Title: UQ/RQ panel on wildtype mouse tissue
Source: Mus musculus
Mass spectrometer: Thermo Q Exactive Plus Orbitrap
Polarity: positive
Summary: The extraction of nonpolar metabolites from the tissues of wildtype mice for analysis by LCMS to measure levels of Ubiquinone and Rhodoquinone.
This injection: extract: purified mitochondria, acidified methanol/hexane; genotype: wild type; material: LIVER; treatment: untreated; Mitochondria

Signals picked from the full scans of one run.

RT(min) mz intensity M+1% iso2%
10.02 778.545 2.0e4 - -
10.02 919.530 1.9e4 - -
10.02 831.567 1.7e4 - -
10.02 954.409 2.6e4 - -
10.02 890.440 1.7e4 - -
10.02 886.427 3.5e4 - -
10.02 867.430 3.0e4 - -
10.02 934.577 2.9e4 - -
10.02 818.583 2.1e4 54 -
10.03 868.428 2.9e4 - -
10.03 912.575 5.7e4 - -
10.03 850.568 5.0e4 48 -
10.03 880.501 4.8e4 - -
10.03 874.554 3.5e4 - -
10.03 896.532 2.5e4 - -
10.03 971.483 1.8e4 - -
10.03 930.517 1.6e4 - -
10.03 848.542 4.3e4 - -
10.03 870.466 2.0e4 69 -
10.03 795.579 2.0e4 - -
10.03 989.487 1.7e4 - -
10.03 903.506 5.8e4 - -
10.03 830.572 5.2e4 44 -
10.04 900.586 3.2e4 - -
10.04 849.547 2.1e4 - -
10.04 954.434 1.9e4 - -
10.04 897.509 1.6e4 - -
10.04 789.521 4.6e4 - -
10.04 854.585 2.7e4 - -
10.04 774.598 2.3e4 - -
10.04 778.556 1.7e4 - -
10.05 619.309 2.1e4 - -
10.05 860.530 5.9e4 - -
10.05 852.581 2.8e4 - -
10.05 934.538 2.6e4 62 -
10.06 929.764 2.1e4 - -
10.06 945.480 1.9e4 - -
10.06 822.552 4.7e4 56 -
10.06 947.506 2.2e4 - -
10.06 928.574 2.1e4 - -
10.06 844.530 4.5e4 49 -
10.06 824.602 3.7e4 58 -
10.06 897.486 3.2e4 - -
10.06 928.779 2.9e4 - -
10.06 873.569 2.4e4 - -
10.06 820.590 2.1e4 - -
10.07 872.553 3.2e4 - -
10.07 764.294 3.5e4 - -
10.07 799.538 2.6e4 - -
10.07 758.223 2.0e4 - -
10.07 778.459 3.3e4 69 -
10.07 874.501 3.2e4 58 -
10.07 789.648 3.0e4 - -
10.07 923.506 2.1e4 - -
10.07 898.495 2.0e4 - -
10.08 850.492 3.1e4 - -
10.08 840.442 1.9e4 - -
10.08 865.439 2.9e4 - -
10.09 848.476 2.7e4 - -
10.09 844.516 1.8e4 - -
10.09 795.577 1.7e4 - -
10.09 890.450 1.6e4 - -
10.09 830.556 1.6e4 - -
10.10 804.547 2.2e4 - -
10.10 928.764 3.7e4 - -
10.10 854.422 4.6e4 - -
10.10 855.414 2.7e4 - -
10.10 945.491 1.7e4 - -
10.11 764.815 4.6e4 - -
10.11 764.749 3.3e4 - -
10.11 863.566 1.8e4 - -
10.11 944.488 2.4e4 - -
10.11 820.589 2.1e4 - -
10.11 854.406 5.2e4 - -
10.11 907.633 3.2e4 - -
10.11 897.475 2.2e4 - -
10.11 804.575 2.0e4 - -
10.11 864.433 5.4e4 - -
10.11 650.521 3.6e4 - -
10.11 929.764 2.2e4 - -
10.11 908.517 1.9e4 - -
10.11 857.407 1.9e4 - -
10.12 928.580 1.9e4 - -
10.12 822.444 1.7e4 - -
10.12 908.533 1.6e4 - -
10.12 907.594 3.5e4 - -
10.12 748.530 2.2e4 - -
10.12 820.445 3.6e4 - -
10.12 856.409 2.6e4 - -
10.12 848.460 4.1e4 - -
10.12 840.583 2.5e4 - -
10.12 829.559 2.5e4 - -
10.13 890.442 1.8e4 - -
10.13 928.778 3.7e4 - -
10.13 765.237 2.2e4 - -
10.14 884.523 2.1e4 - -
10.14 804.553 1.9e4 80 -
10.14 939.478 1.6e4 - -
10.14 942.486 3.2e4 - -
10.14 754.558 1.7e4 - -
10.14 795.583 2.1e4 - -
10.15 907.628 3.7e4 - -
10.15 897.487 1.8e4 - -
10.16 853.565 1.8e4 - -
10.16 884.536 2.1e4 - -
10.17 875.491 1.8e4 - -
10.17 854.403 3.4e4 71 -
10.17 912.579 2.2e4 - -
10.17 907.593 2.9e4 - -
10.17 819.435 2.1e4 - -
10.18 886.569 4.2e4 - -
10.18 820.576 2.9e4 - -
10.18 840.585 2.2e4 - -
10.18 849.481 1.8e4 - -
10.18 908.533 1.6e4 - -
10.18 863.557 1.6e4 - -
10.18 882.512 2.3e4 - -
10.18 874.498 2.0e4 - -
10.18 912.566 2.7e4 - -
10.18 798.603 2.3e4 - -
10.18 795.586 1.7e4 - -
10.19 829.544 1.8e4 - -
10.19 913.438 1.8e4 - -
10.19 908.521 1.8e4 - -
10.20 866.455 2.2e4 - -
10.20 850.483 1.7e4 - -
10.20 874.501 2.1e4 - -
10.20 874.492 2.5e4 - -
10.21 886.565 4.2e4 - -
10.21 764.815 4.0e4 - -
10.21 927.521 2.3e4 - -
10.21 830.561 2.0e4 - -
10.22 763.617 1.7e4 - -
10.22 758.222 2.5e4 - -
10.23 820.590 3.2e4 - -
10.23 865.454 1.6e4 - -
10.23 840.586 2.1e4 - -
10.24 765.237 2.0e4 - -
10.24 840.443 1.9e4 55 -
10.24 822.591 1.8e4 - -
10.24 850.492 1.7e4 - -
10.25 886.561 4.5e4 - -
10.25 820.458 2.5e4 - -
10.26 874.489 2.3e4 - -
10.26 834.252 1.6e4 - -
10.26 764.815 3.5e4 - -
10.26 778.473 1.8e4 58 -
10.26 728.532 1.7e4 - -
10.27 907.597 3.5e4 - -
10.27 874.500 1.8e4 - -
10.28 928.775 3.7e4 - -
10.28 861.537 3.3e4 - -
10.28 852.563 2.7e4 - -
10.28 820.447 2.3e4 - -
10.28 856.587 3.5e4 - -
10.28 854.423 2.4e4 - -
10.28 830.561 1.8e4 - -
10.29 929.768 2.7e4 - -
10.29 840.585 2.1e4 - -
10.29 818.584 1.8e4 - -
10.29 829.555 2.4e4 - -
10.29 966.477 1.8e4 - -
10.30 912.575 2.3e4 - -
10.30 680.480 2.2e4 - -
10.30 907.626 3.4e4 - -
10.30 900.543 2.0e4 - -
10.31 872.711 1.9e4 - -
10.31 740.744 1.7e4 - -
10.32 883.524 2.3e4 - -
10.32 830.559 1.7e4 - -
10.33 882.510 2.5e4 - -
10.34 852.566 2.7e4 - -
10.34 829.561 2.2e4 - -
10.35 798.603 2.6e4 - -
10.35 692.516 1.7e4 - -
10.36 789.645 4.0e4 - -
10.37 874.489 2.2e4 - -
10.37 928.582 1.8e4 - -
10.37 856.599 3.0e4 - -
10.37 740.250 2.4e4 - -
10.37 829.556 2.1e4 - -
10.37 863.565 1.9e4 - -
10.37 822.588 1.8e4 - -
10.37 857.576 1.7e4 - -
10.37 886.559 4.3e4 - -
10.37 912.566 2.4e4 - -
10.37 927.519 1.9e4 - -
10.38 818.582 1.9e4 - -
10.39 929.768 2.6e4 34 -
10.40 795.582 2.2e4 - -
10.40 856.583 3.1e4 - -
10.40 879.574 2.1e4 64 -
10.40 840.447 1.7e4 - -
10.40 830.556 1.6e4 - -
10.40 928.776 3.8e4 - -
10.40 740.798 2.3e4 - -
10.40 884.528 2.2e4 - -
10.40 805.554 1.7e4 - -
10.41 850.481 1.6e4 - -
10.42 840.584 2.5e4 - -
10.42 803.478 1.7e4 - -
10.42 886.545 4.2e4 - -
10.42 861.530 4.0e4 - -
10.42 691.512 3.2e4 - -
10.42 883.535 2.7e4 - -
10.43 798.602 2.5e4 - -
10.43 854.570 1.9e4 - -
10.43 907.596 3.9e4 - -
10.44 840.428 2.4e4 - -
10.44 709.509 1.8e4 - -
10.44 886.557 4.3e4 - -
10.44 860.504 4.1e4 - -
10.44 912.574 2.2e4 - -
10.44 879.586 1.9e4 - -
10.45 804.567 2.9e4 - -
10.45 929.770 2.6e4 - -
10.45 740.304 1.9e4 - -
10.45 850.485 1.7e4 - -
10.45 866.451 2.4e4 - -
10.45 854.576 1.9e4 - -
10.46 852.571 2.7e4 - -
10.46 862.553 2.3e4 73 -
10.46 832.243 1.9e4 - -
10.46 884.533 2.2e4 - -
10.46 824.474 2.0e4 - -
10.46 872.713 1.9e4 - -
10.47 928.761 3.8e4 - -
10.47 874.492 2.1e4 - -
10.47 886.546 4.1e4 - -
10.47 804.564 3.0e4 - -
10.47 942.488 2.9e4 - -
10.47 850.494 2.0e4 - -
10.48 912.559 2.3e4 - -
10.48 884.526 2.5e4 - -
10.48 879.574 2.0e4 - -
10.49 834.250 1.6e4 - -
10.49 752.527 2.8e4 - -
10.49 822.608 1.8e4 - -
10.50 886.553 4.7e4 - -
10.50 882.508 2.3e4 - -
10.50 814.683 2.6e4 - -
10.50 874.501 1.9e4 - -
10.50 908.522 1.6e4 - -
10.51 840.424 2.1e4 - -
10.51 789.629 2.9e4 - -
10.51 778.548 1.7e4 - -
10.52 822.589 1.6e4 - -
10.52 805.556 1.9e4 - -
10.52 880.581 1.8e4 - -
10.52 874.487 2.0e4 - -
10.53 856.597 3.1e4 - -
10.53 857.577 1.6e4 - -
10.54 928.773 3.7e4 - -
10.54 778.547 1.9e4 - -
10.54 848.462 1.9e4 - -
10.54 814.706 2.3e4 - -
10.54 879.583 2.1e4 - -
10.55 929.778 2.2e4 - -
10.55 866.450 2.1e4 - -
10.55 829.554 2.3e4 - -
10.55 840.587 2.0e4 - -
10.55 874.503 1.9e4 - -
10.56 789.632 2.8e4 - -
10.56 840.569 1.8e4 - -
10.56 912.573 1.9e4 - -
10.56 866.468 1.6e4 - -
10.57 863.566 1.9e4 - -
10.58 879.591 2.0e4 - -
10.58 789.630 2.9e4 - -
10.58 928.762 3.6e4 - -
10.59 862.554 1.8e4 - -
10.60 840.580 2.1e4 - -
10.61 758.226 2.5e4 - -
10.61 832.246 2.0e4 - -
10.62 883.528 2.6e4 - -
10.62 817.559 1.8e4 - -
10.62 804.567 3.0e4 - -
10.63 789.654 3.6e4 - -
10.63 774.600 3.7e4 - -
10.63 907.624 3.1e4 - -
10.63 805.558 1.7e4 - -
10.64 856.600 3.2e4 - -
10.64 814.710 2.6e4 - -
10.64 795.578 1.7e4 - -
10.64 829.562 2.0e4 - -
10.65 805.563 1.8e4 - -
10.66 912.559 2.5e4 - -
10.66 929.778 2.1e4 42 -
10.66 779.554 1.8e4 - -
10.66 818.586 1.8e4 - -
10.66 860.625 1.7e4 - -
10.67 852.559 2.1e4 - -
10.67 752.535 1.9e4 52 -
10.67 840.433 1.9e4 - -
10.67 774.591 3.2e4 - -
10.68 907.631 3.1e4 - -
10.68 830.559 1.8e4 - -
10.68 763.618 1.8e4 - -
10.68 861.530 3.6e4 - -
10.68 928.769 3.5e4 - -
10.68 814.684 2.4e4 - -
10.68 879.589 2.3e4 61 -
10.69 862.552 2.2e4 - -
10.69 829.552 2.2e4 - -
10.69 840.584 2.1e4 - -
10.69 927.521 1.7e4 - -
10.70 749.530 5.6e4 - -
10.70 907.597 3.1e4 - -
10.70 882.508 2.4e4 - -
10.70 912.558 2.0e4 - -
10.70 874.504 1.6e4 - -
10.71 860.632 1.9e4 - -
10.71 929.774 2.4e4 - -
10.72 758.228 2.7e4 - -
10.72 928.774 3.5e4 - -
10.73 774.581 2.7e4 - -
10.74 926.511 2.2e4 - -
10.74 852.570 2.2e4 - -
10.75 879.579 2.0e4 74 -
10.75 882.511 1.9e4 - -
10.75 798.603 2.5e4 - -
10.75 805.558 1.7e4 - -
10.76 879.590 2.1e4 70 -
10.77 816.560 3.4e4 - -
10.77 866.452 2.6e4 - -
10.77 829.554 2.2e4 - -
10.77 912.558 1.8e4 - -
10.77 789.656 3.3e4 - -
10.77 802.470 2.0e4 - -
10.77 882.499 1.9e4 - -
10.77 886.547 4.7e4 - -
10.77 774.577 3.2e4 - -
10.77 907.596 2.8e4 - -
10.78 881.510 2.5e4 - -
10.78 818.581 1.7e4 53 -
10.79 861.532 3.8e4 - -
10.79 850.497 1.9e4 - -
10.79 840.585 2.3e4 - -
10.80 866.468 1.7e4 - -
10.80 928.765 3.6e4 - -
10.81 928.775 3.4e4 - -
10.81 862.541 2.0e4 - -
10.82 858.515 3.8e4 - -
10.82 763.485 3.5e4 - -
10.82 840.429 1.7e4 - -
10.82 881.505 2.5e4 - -
10.82 840.569 1.8e4 - -
10.83 862.552 2.2e4 - -
10.84 860.497 3.7e4 - -
10.84 840.578 2.0e4 49 -
10.84 900.547 1.9e4 - -
10.84 832.246 2.0e4 - -
10.84 805.555 1.7e4 - -
10.85 882.508 2.2e4 - -
10.85 912.571 2.1e4 - -
10.85 856.599 3.1e4 - -
10.86 818.584 1.9e4 - -
10.86 774.583 3.3e4 - -
10.86 804.567 3.3e4 - -
10.87 890.598 3.6e4 - -
10.87 860.631 2.1e4 - -
10.87 907.595 2.6e4 - -
10.87 856.575 2.2e4 - -
10.88 758.231 2.4e4 - -
10.88 730.564 1.6e4 - -
10.89 907.632 2.6e4 - -
10.89 879.573 1.8e4 - -
10.89 883.525 2.5e4 - -
10.89 929.774 2.3e4 - -
10.89 884.525 2.4e4 - -
10.89 879.592 1.9e4 58 -
10.90 802.482 1.7e4 - -
10.90 858.518 3.5e4 - -
10.91 881.507 2.5e4 - -
10.91 907.595 2.9e4 - -
10.92 912.565 2.2e4 - -
10.92 824.450 1.7e4 - -
10.92 758.224 3.0e4 - -
10.92 820.442 3.0e4 - -
10.92 884.528 2.4e4 - -
10.93 862.536 2.0e4 - -
10.94 814.684 2.3e4 - -
10.94 750.542 2.1e4 - -
10.94 789.652 3.2e4 - -
10.94 824.464 1.9e4 - -
10.94 929.779 1.8e4 - -
10.95 866.451 2.7e4 - -
10.95 882.502 2.0e4 - -
10.95 848.474 1.7e4 - -
10.95 892.471 1.6e4 67 -
10.96 822.444 4.0e4 - -
10.96 774.570 3.6e4 - -
10.96 816.570 2.9e4 - -
10.96 884.520 2.5e4 - -
10.96 939.477 1.8e4 - -
10.96 862.528 2.4e4 73 -
10.96 709.510 2.0e4 - -
10.97 758.235 2.3e4 - -
10.98 774.565 3.3e4 - -
10.98 796.442 2.8e4 - -
